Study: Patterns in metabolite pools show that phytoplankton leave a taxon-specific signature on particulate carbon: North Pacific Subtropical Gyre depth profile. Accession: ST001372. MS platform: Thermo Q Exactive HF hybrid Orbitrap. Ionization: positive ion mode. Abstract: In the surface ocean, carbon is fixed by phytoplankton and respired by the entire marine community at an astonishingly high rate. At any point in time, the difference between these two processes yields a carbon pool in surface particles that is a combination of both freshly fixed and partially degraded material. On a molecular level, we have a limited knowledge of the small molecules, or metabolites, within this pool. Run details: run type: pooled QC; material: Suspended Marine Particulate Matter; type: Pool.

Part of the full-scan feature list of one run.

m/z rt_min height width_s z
246.098 0.90 6.2e5 1 -
307.084 0.90 3.8e5 1 -
124.040 0.90 5.8e6 1 1
166.087 0.90 3.0e6 2 1
158.118 0.90 1.1e6 2 1
348.071 0.90 4.4e5 1 -
332.076 0.90 4.4e5 1 -
158.154 0.91 3.6e6 2 1
132.102 0.91 2.4e6 2 1
139.050 0.91 1.0e6 1 -
110.061 0.91 5.5e5 2 -
204.079 0.91 5.1e5 1 -
183.077 0.91 4.9e5 1 -
182.068 0.91 4.7e5 1 -
259.129 0.91 4.4e5 1 -
242.150 0.91 4.0e5 1 -
136.062 0.92 1.1e7 2 1
202.180 0.92 9.9e5 2 1
258.145 0.92 6.9e5 2 -
288.203 0.92 4.7e5 2 1
169.036 0.93 5.0e5 2 -
152.057 0.93 4.6e7 2 1
173.079 0.93 1.5e7 2 1
174.039 0.93 6.6e6 2 1
285.145 0.93 1.3e6 2 1
196.021 0.93 1.0e6 2 -
153.054 0.93 8.3e5 2 -
325.088 0.93 5.1e5 2 -
153.041 0.93 4.7e5 2 -
220.032 0.93 3.9e5 2 -
215.089 0.94 1.2e6 1 1
167.013 0.94 1.1e6 19 -
125.038 0.94 9.4e5 19 -
254.987 0.94 4.0e5 8 -
233.100 0.95 4.8e6 2 1
123.056 0.95 5.8e5 1 1
143.004 0.95 4.2e5 15 1
416.178 0.95 8.5e5 2 1
124.041 0.95 7.4e5 41 -
231.084 0.95 5.0e5 5 -
238.094 0.96 4.3e5 2 -
450.139 0.96 3.7e5 2 1
414.163 0.97 3.7e5 2 -
317.135 0.97 5.3e5 2 1
180.102 0.98 7.4e6 2 1
182.081 0.98 4.2e6 2 1
136.076 0.98 1.7e6 2 1
165.055 0.98 1.1e6 2 1
123.044 0.98 7.4e5 2 -
119.050 0.98 4.6e5 2 -
147.044 0.98 3.7e5 2 -
218.139 1.00 5.5e5 2 1
357.166 1.01 6.9e5 3 1
121.040 1.03 1.3e6 2 1
260.113 1.03 8.3e5 2 1
139.050 1.03 7.3e5 2 1
291.070 1.04 5.6e5 2 1
273.089 1.05 7.4e5 2 1
268.104 1.05 8.4e6 2 1
136.062 1.05 1.6e6 2 1
231.084 1.05 1.6e6 3 1
261.145 1.06 6.7e5 3 1
164.067 1.06 6.5e5 18 1
391.285 1.06 6.1e5 216 1
217.105 1.07 1.5e8 2 1
195.123 1.07 1.6e7 3 1
240.181 1.07 4.8e6 3 1
233.079 1.07 1.6e6 2 1
249.095 1.07 6.3e5 2 1
233.100 1.07 4.7e5 2 -
177.112 1.07 3.6e5 2 -
137.046 1.07 2.4e6 3 1
168.052 1.07 5.8e5 2 -
133.086 1.07 5.5e5 2 -
215.089 1.07 5.4e5 3 1
109.050 1.07 4.2e5 2 -
179.093 1.08 4.7e5 148 1
116.071 1.09 1.3e6 3 1
157.084 1.09 8.2e5 3 1
153.074 1.10 7.9e5 2 1
164.057 1.11 1.7e6 2 1
152.057 1.11 7.7e5 2 1
284.099 1.11 6.3e5 2 1
174.137 1.12 6.7e5 2 1
128.131 1.12 5.8e5 2 1
120.081 1.13 7.0e6 2 1
166.086 1.13 5.9e6 2 1
103.055 1.13 6.8e5 2 1
285.145 1.16 3.4e6 5 1
136.062 1.18 2.0e6 1 1
127.039 1.18 1.2e6 1 -
228.069 1.18 7.4e5 5 1
252.109 1.18 6.0e5 2 1
141.047 1.18 5.9e5 2 -
111.044 1.18 5.8e5 1 -
127.050 1.18 4.1e5 2 -
182.067 1.20 7.3e5 2 1
157.084 1.22 5.1e5 2 1
137.046 1.22 4.1e5 2 -
194.118 1.25 7.1e5 4 -
245.100 1.27 1.1e6 3 1
261.131 1.31 3.1e6 2 1
239.149 1.31 6.8e5 2 1
100.076 1.31 6.0e5 5 1
152.057 1.32 8.6e5 2 1
116.017 1.35 1.1e6 3 1
125.071 1.38 7.0e5 3 1
147.053 1.38 6.0e5 2 1
239.176 1.42 1.4e6 2 1
196.083 1.55 4.2e5 2 -
289.126 1.61 1.6e7 3 1
312.202 1.61 2.5e6 3 1
267.144 1.61 2.2e6 3 1
249.133 1.61 9.1e5 3 1
284.171 1.62 8.8e5 3 1
114.092 1.62 3.6e6 4 1
305.157 1.63 1.1e6 2 1
194.068 1.63 5.5e5 2 1
283.175 1.63 4.2e5 3 1
149.024 1.89 8.4e5 9 1
191.090 1.92 4.5e5 3 1
188.071 1.93 2.8e6 3 1
205.097 1.93 1.6e6 3 1
127.039 1.98 6.2e5 1 -
136.062 1.98 3.6e5 2 -
103.087 2.01 4.8e5 170 -
333.152 2.08 4.2e5 4 -
148.106 2.36 1.4e7 3 1
149.109 2.36 1.5e6 3 1
165.133 2.36 1.2e6 4 1
147.100 2.37 1.1e6 3 -
127.039 2.67 7.5e5 1 -
136.062 2.67 5.3e5 2 -
271.115 2.97 1.4e6 4 1
249.133 2.98 6.2e5 4 1
294.191 2.98 5.1e5 4 1
185.115 3.01 8.0e5 5 1
163.133 3.03 4.9e5 14 1
147.077 3.08 4.7e5 118 -
129.066 3.08 4.4e5 163 -
142.098 3.08 4.2e5 162 -
131.082 3.09 1.9e6 161 -
98.072 3.09 7.1e5 181 -
119.082 3.13 3.8e5 166 1
136.062 3.15 3.7e5 2 -
163.039 3.45 3.6e5 6 1
113.964 3.48 1.1e6 277 -
111.092 3.51 1.2e6 170 1
101.071 3.51 1.2e6 192 -
126.103 3.52 1.3e6 173 1
124.087 3.52 7.7e5 172 1
140.082 3.52 5.7e5 185 -
99.056 3.52 5.2e5 186 -
109.076 3.52 3.7e5 169 1
128.118 3.53 4.2e5 171 -
97.077 3.56 4.5e5 186 -
375.163 3.75 4.6e5 3 1
123.041 3.89 1.4e6 22 1
151.035 3.89 8.7e5 18 1
320.171 4.01 3.7e5 3 1
212.119 4.05 3.8e5 4 1
127.039 4.16 7.4e5 2 -
383.153 4.24 1.9e6 2 1
460.276 4.25 8.7e5 3 1
465.232 4.25 6.0e5 3 1
443.249 4.25 4.3e5 3 1
127.039 4.28 1.7e6 2 -
111.045 4.28 1.4e6 2 -
136.062 4.28 1.4e6 2 1
99.045 4.28 8.0e5 2 -
130.087 4.28 7.1e5 2 -
113.060 4.28 5.8e5 2 -
141.047 4.28 4.2e5 2 1
110.061 4.28 4.0e5 2 -
343.137 4.59 4.7e6 3 1
338.181 4.59 3.5e6 3 1
366.213 4.59 1.3e6 3 1
321.155 4.59 7.8e5 3 1
99.045 4.59 5.2e5 3 1
127.039 4.69 3.7e5 2 -
127.039 4.76 1.4e6 2 -
111.045 4.76 3.7e5 2 -
171.149 4.92 5.2e5 22 -
181.102 4.94 2.4e6 5 1
135.097 4.94 8.3e5 6 1
134.090 4.94 8.3e5 5 1
133.084 4.94 4.8e5 5 -
532.298 5.01 6.5e5 3 1
127.039 5.22 4.0e5 2 -
123.041 5.51 4.7e6 2 1
151.035 5.51 2.6e6 2 1
164.067 5.51 1.9e6 2 1
97.992 5.51 1.2e6 359 1
141.051 5.51 8.1e5 2 -
180.073 5.51 7.4e5 2 -
124.041 5.51 6.5e5 2 -
94.046 5.51 4.7e5 2 -
191.071 5.97 1.3e6 4 1
514.287 5.99 5.0e5 4 1
127.039 6.39 8.5e5 2 -
200.147 6.39 5.9e5 72 -
136.062 6.39 5.1e5 2 1
111.044 6.39 5.0e5 2 -
586.308 6.53 9.2e5 3 1
591.263 6.53 5.9e5 2 1
127.039 6.59 1.3e6 2 -
136.062 6.59 7.1e5 2 1
111.044 6.59 3.5e5 2 -
340.260 6.68 6.2e5 2 2
182.985 6.91 4.8e5 664 -
456.275 7.08 3.9e5 3 1
127.039 7.31 2.1e6 2 -
167.013 7.31 1.7e6 402 -
136.062 7.31 1.0e6 2 1
111.044 7.31 9.6e5 2 -
110.061 7.31 4.7e5 2 -
98.513 7.33 3.7e5 508 -
196.170 7.50 4.7e5 3 1
568.297 7.59 6.5e5 2 1
573.252 7.59 4.8e5 2 1
127.039 7.66 1.0e6 2 -
198.185 7.66 6.6e5 3 1
136.062 7.66 6.1e5 2 1
111.044 7.66 3.6e5 2 -
188.062 7.74 1.3e6 4 2
278.027 7.74 4.4e5 4 1
255.159 7.92 4.1e5 3 1
226.180 7.94 1.6e6 3 1
244.191 7.94 9.0e5 3 1
149.023 8.01 4.4e5 5 1
433.223 8.09 3.9e5 3 1
182.136 8.38 6.0e5 71 -
235.133 8.56 3.8e5 3 1
311.186 8.61 5.9e5 3 1
136.062 8.76 5.8e5 2 1
195.102 8.77 3.9e5 6 1
139.018 8.88 1.6e6 377 -
314.185 8.95 8.9e5 3 1
192.096 8.95 5.1e5 3 1
135.097 8.95 4.9e5 3 1
291.123 9.02 6.6e5 3 1
274.274 9.03 9.0e5 4 1
102.034 9.09 2.5e6 368 -
154.990 9.11 2.7e6 545 -
376.260 9.12 7.8e5 3 1
393.286 9.12 5.3e5 3 1
111.040 9.13 4.4e5 303 -
295.191 9.21 7.0e5 3 1
419.243 9.35 3.7e5 3 1
355.227 9.48 4.8e5 3 1
419.243 9.53 5.0e5 3 1
122.547 9.68 1.1e6 364 1
136.062 9.78 4.1e5 2 1
433.259 10.04 5.6e5 3 1
155.107 10.10 1.1e6 3 1
269.211 10.10 2.2e6 3 1
223.206 10.10 7.6e5 3 1
251.201 10.10 7.0e5 3 1
325.238 10.20 1.0e6 3 1
307.227 10.20 6.2e5 3 1
433.259 10.25 4.7e5 3 1
242.284 10.46 1.5e6 25 1
321.243 10.49 7.8e5 3 1
235.169 10.49 5.6e5 3 1
321.243 10.61 6.5e5 3 1
349.162 10.66 5.8e5 7 1
163.075 10.66 4.5e5 7 1
110.020 10.93 2.6e6 456 -
313.144 10.95 1.4e6 3 1
149.023 10.95 1.1e6 3 1
136.062 10.95 4.8e5 2 1
91.055 10.95 4.0e5 3 1
242.284 11.13 9.7e6 4 1
196.017 11.15 3.7e5 387 -
118.065 11.26 3.2e6 767 -
194.118 11.44 3.7e5 707 -
270.279 11.69 3.3e6 4 1
409.314 11.90 5.3e5 3 1
338.342 13.10 9.7e5 3 1
435.411 14.18 8.4e5 3 1
537.536 14.44 8.1e5 4 1
565.567 14.81 6.9e5 6 1
663.455 14.92 3.8e5 3 1
